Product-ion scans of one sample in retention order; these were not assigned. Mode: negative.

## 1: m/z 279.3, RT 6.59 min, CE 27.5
189.0 4; 233.2 8; 234.9 39; 255.8 10; 257.0 16; 259.2 4; 261.0 100; 262.3 9; 269.7 15; 270.8 8

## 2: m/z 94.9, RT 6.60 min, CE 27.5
94.0 7; 94.9 100

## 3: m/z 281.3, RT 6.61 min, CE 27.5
236.9 29; 238.1 18; 254.7 28; 259.5 22; 261.8 21; 263.0 100; 264.0 44; 271.5 14; 272.5 90; 281.1 41

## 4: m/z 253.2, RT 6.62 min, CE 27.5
208.8 10; 223.2 7; 231.6 3; 234.0 22; 234.9 100; 235.9 12; 244.3 14; 253.2 31

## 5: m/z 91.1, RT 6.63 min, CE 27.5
58.9 6; 70.9 9; 88.9 5; 91.0 100

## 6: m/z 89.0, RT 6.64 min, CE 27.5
71.1 1; 88.9 100

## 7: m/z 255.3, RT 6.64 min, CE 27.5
183.0 3; 211.0 9; 232.4 4; 236.0 21; 236.9 100; 238.1 9; 245.8 21; 246.9 6; 255.1 42

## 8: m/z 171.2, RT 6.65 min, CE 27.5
97.0 3; 99.1 3; 125.1 8; 127.0 29; 128.0 6; 141.3 2; 151.8 4; 153.1 15; 154.1 7; 171.0 100

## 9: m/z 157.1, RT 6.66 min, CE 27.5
97.9 1; 101.1 1; 111.2 2; 112.1 1; 112.9 6; 113.9 1; 116.9 1; 138.0 1; 139.0 7; 157.1 100

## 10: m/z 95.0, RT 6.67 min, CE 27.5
94.0 7; 95.0 100

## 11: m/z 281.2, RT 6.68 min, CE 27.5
236.9 67; 258.3 63; 262.3 100; 263.1 99; 264.1 28; 268.5 72; 271.3 37; 272.2 74; 273.2 51; 281.5 61

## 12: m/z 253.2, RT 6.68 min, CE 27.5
81.9 3; 209.0 9; 220.9 4; 231.1 5; 234.3 30; 235.1 100; 236.0 16; 244.0 18; 244.9 7; 253.4 12

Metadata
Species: Rattus norvegicus
Acquired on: Thermo Q Exactive Orbitrap
Material: brain tissue
Method: negative mode, reversed phase C18-PFP
This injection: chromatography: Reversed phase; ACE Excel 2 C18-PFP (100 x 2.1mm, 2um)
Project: Cocaine administration and withdrawal
Accession: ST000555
